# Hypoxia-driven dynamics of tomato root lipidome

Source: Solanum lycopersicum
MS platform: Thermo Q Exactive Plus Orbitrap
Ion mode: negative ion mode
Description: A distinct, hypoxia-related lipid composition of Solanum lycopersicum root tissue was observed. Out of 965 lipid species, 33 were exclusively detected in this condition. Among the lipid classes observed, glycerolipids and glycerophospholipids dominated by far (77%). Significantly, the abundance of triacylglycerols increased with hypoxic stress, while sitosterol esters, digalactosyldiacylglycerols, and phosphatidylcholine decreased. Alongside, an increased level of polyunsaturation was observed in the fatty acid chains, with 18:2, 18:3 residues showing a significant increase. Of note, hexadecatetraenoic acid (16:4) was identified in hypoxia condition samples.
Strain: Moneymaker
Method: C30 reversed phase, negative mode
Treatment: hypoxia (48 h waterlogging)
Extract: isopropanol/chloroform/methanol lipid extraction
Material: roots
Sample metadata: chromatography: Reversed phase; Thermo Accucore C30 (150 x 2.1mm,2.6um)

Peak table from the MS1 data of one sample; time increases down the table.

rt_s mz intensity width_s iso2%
1297 115.879 1.0e5 14 -
1297 160.973 4.4e5 16 -
1297 117.918 4.3e5 19 -
1297 112.981 1.6e5 7 -
1298 112.980 1.7e5 6 -
1298 158.968 1.2e5 21 -
1298 118.931 9.2e4 19 -
1298 159.039 8.8e4 22 -
1299 176.912 7.2e4 26 -
1301 144.928 7.6e4 13 -
1302 113.988 5.1e5 7 -
1302 898.654 1.8e5 10 -
1302 869.651 1.1e5 10 -
1304 881.651 3.5e5 8 15
1305 121.028 1.6e5 528 -
1305 134.921 1.5e5 8 -
1305 158.968 9.8e4 17 -
1306 103.039 1.4e5 66 -
1306 274.896 1.1e5 26 -
1306 158.981 1.0e5 17 -
1307 128.927 1.0e5 5 -
1307 144.916 7.0e4 14 -
1308 159.041 7.3e4 8 -
1309 113.987 5.8e5 6 -
1309 112.980 1.6e5 9 -
1309 336.856 1.1e5 26 -
1309 158.981 9.0e4 11 -
1309 115.915 8.8e4 8 -
1309 158.968 9.9e4 19 -
1309 740.641 9.4e4 10 -
1309 884.638 6.8e4 11 -
1310 854.619 9.7e4 7 -
1311 801.621 8.1e4 7 -
1312 112.980 1.7e5 12 -
1312 113.024 2.0e5 6 -
1313 800.618 1.5e5 9 -
1313 113.987 6.4e5 11 -
1313 149.936 4.4e5 11 -
1313 112.945 2.0e5 23 -
1313 808.629 7.6e4 8 -
1314 231.931 2.4e5 196 -
1314 248.960 1.5e5 25 -
1314 146.922 1.2e5 13 -
1317 113.022 2.1e5 3 -
1317 112.987 1.8e5 12 -
1317 112.980 1.8e5 27 -
1318 112.989 7.9e4 65 -
1320 142.928 4.0e5 4 -
1320 112.946 1.3e5 6 -
1321 117.918 3.1e5 6 -
1321 113.023 2.2e5 10 -
1321 158.990 1.2e5 30 -
1321 159.040 7.1e4 6 -
1325 158.968 1.1e5 12 -
1325 826.632 7.2e4 9 -
1326 138.018 1.5e5 34 -
1327 134.894 3.8e5 4 -
1327 112.981 1.5e5 15 -
1328 585.525 2.4e5 10 -
1328 694.635 2.2e5 9 15
1328 895.667 1.0e5 5 -
1330 115.960 1.1e5 17 -
1331 113.023 2.0e5 9 -
1331 257.908 8.3e4 53 -
1331 101.940 8.3e4 23 -
1331 160.934 7.6e4 19 -
1331 190.887 7.2e4 17 -
1332 134.893 5.7e5 10 -
1332 200.858 5.3e5 16 -
1332 114.933 5.2e5 18 -
1332 101.932 5.0e5 18 -
1332 160.973 4.9e5 20 -
1332 160.917 4.8e5 18 -
1332 213.910 3.2e5 18 -
1332 130.928 3.0e5 18 -
1332 259.901 2.9e5 17 -
1332 222.878 2.1e5 34 -
1332 136.890 2.0e5 15 -
1332 134.921 1.8e5 20 -
1332 118.935 1.7e5 17 -
1332 219.878 1.7e5 21 -
1332 256.906 1.6e5 16 -
1332 220.877 1.6e5 22 -
1332 210.916 1.6e5 20 -
1332 303.898 1.4e5 21 -
1332 334.854 1.3e5 15 -
1332 274.896 1.2e5 19 -
1332 201.858 1.2e5 16 -
1332 216.879 1.1e5 51 -
1332 333.856 1.1e5 8 -
1332 160.990 9.0e4 17 -
1332 330.857 8.4e4 15 -
1332 271.016 8.4e4 52 -
1332 668.620 8.4e4 7 -
1332 128.927 7.8e4 12 -
1332 218.877 7.8e4 51 -
1332 135.894 7.5e4 9 -
1332 335.856 7.5e4 7 -
1332 260.899 7.3e4 11 -
1332 161.917 6.9e4 16 -
1332 280.898 6.7e4 10 -
1334 131.914 2.9e5 20 -
1334 838.630 2.3e5 8 19
1334 336.856 1.4e5 14 49
1334 102.930 1.3e5 15 -
1334 158.909 9.8e4 22 -
1334 294.950 9.6e4 22 -
1334 792.633 7.4e4 8 -
1335 724.646 2.4e5 7 19
1337 228.905 2.4e5 24 -
1338 112.946 1.1e5 9 -
1339 112.979 9.1e4 2 -
1340 116.919 2.9e5 5 -
1340 113.023 1.3e5 2 -
1341 146.922 1.7e5 17 -
1344 113.023 1.1e5 2 -
1347 883.667 2.5e5 9 22
1347 117.935 1.2e5 4 -
1352 113.987 3.4e5 10 -
1353 117.918 1.2e5 6 -
1354 146.922 1.3e5 4 -
1355 113.987 5.5e5 4 -
1355 712.646 2.7e5 10 -
1355 158.990 1.1e5 9 -
1355 134.920 8.7e4 5 -
1356 187.097 4.5e5 8 -
1356 145.049 4.1e5 30 -
1356 131.034 2.5e5 20 -
1356 117.018 2.4e5 6 -
1356 173.081 2.4e5 18 -
1356 159.065 1.8e5 12 -
1356 128.034 1.8e5 21 -
1356 113.024 1.4e5 6 -
1356 103.039 1.3e5 39 -
1356 137.023 1.2e5 36 -
1357 112.980 1.5e5 13 -
1357 293.176 1.4e5 12 -
1357 112.987 1.3e5 19 -
1359 117.918 4.1e5 7 -
1359 112.944 1.4e5 6 -
1360 100.924 4.0e5 7 -
1360 113.023 2.0e5 17 -
1360 158.980 8.7e4 28 -
1360 128.927 8.2e4 26 -
1362 101.923 1.2e5 26 -
1362 115.959 1.1e5 14 -
1362 159.039 9.4e4 15 -
1362 144.978 7.6e4 14 -
1362 116.931 7.5e4 26 -
1362 112.998 6.7e4 13 -
1363 271.016 1.0e5 26 -
1363 190.920 8.6e4 27 -
1364 113.988 6.0e5 26 -
1364 838.623 2.4e5 10 25
1364 136.890 2.2e5 24 -
1364 792.634 1.9e5 9 19
1364 112.946 1.8e5 24 -
1364 112.980 1.8e5 18 -
1364 102.930 1.4e5 25 -
1364 201.858 1.3e5 24 -
1364 871.666 1.1e5 10 -
1364 198.864 8.5e4 23 -
1364 341.857 7.2e4 28 -
1364 277.144 7.2e4 31 -
1364 242.906 7.0e4 25 -
1365 144.916 9.6e4 25 -
1365 280.898 7.6e4 24 -
1366 134.921 1.7e5 14 -
1367 224.880 9.2e4 26 -
1367 200.858 6.2e5 24 -
1367 114.933 5.6e5 26 -
1367 101.932 4.9e5 26 -
1367 130.928 3.2e5 20 -
1367 145.930 3.0e5 26 -
1367 336.856 1.5e5 24 -
1367 216.879 1.4e5 24 -
1367 160.934 8.1e4 25 -
1367 162.892 6.9e4 26 -
1368 210.916 2.0e5 26 -
1368 115.879 1.1e5 8 -
1368 218.877 9.4e4 25 -
1370 115.916 1.1e5 12 -
1370 144.866 8.9e4 24 -
1370 338.858 7.4e4 24 -
1370 116.886 6.9e4 16 -
1371 112.989 8.3e4 29 -
1371 119.923 7.5e4 24 -
1372 259.901 3.6e5 24 -
1372 222.878 2.2e5 24 -
1372 274.896 1.5e5 24 -
1372 221.878 1.1e5 24 -
1372 176.912 1.0e5 24 -
1372 845.651 9.7e4 11 -
1372 335.856 8.2e4 24 -
1372 115.940 7.7e4 24 -
1373 189.920 6.3e5 28 -
1373 118.923 6.2e5 24 -
1373 160.917 6.0e5 25 -
1373 213.910 3.6e5 24 -
1373 131.914 3.2e5 26 -
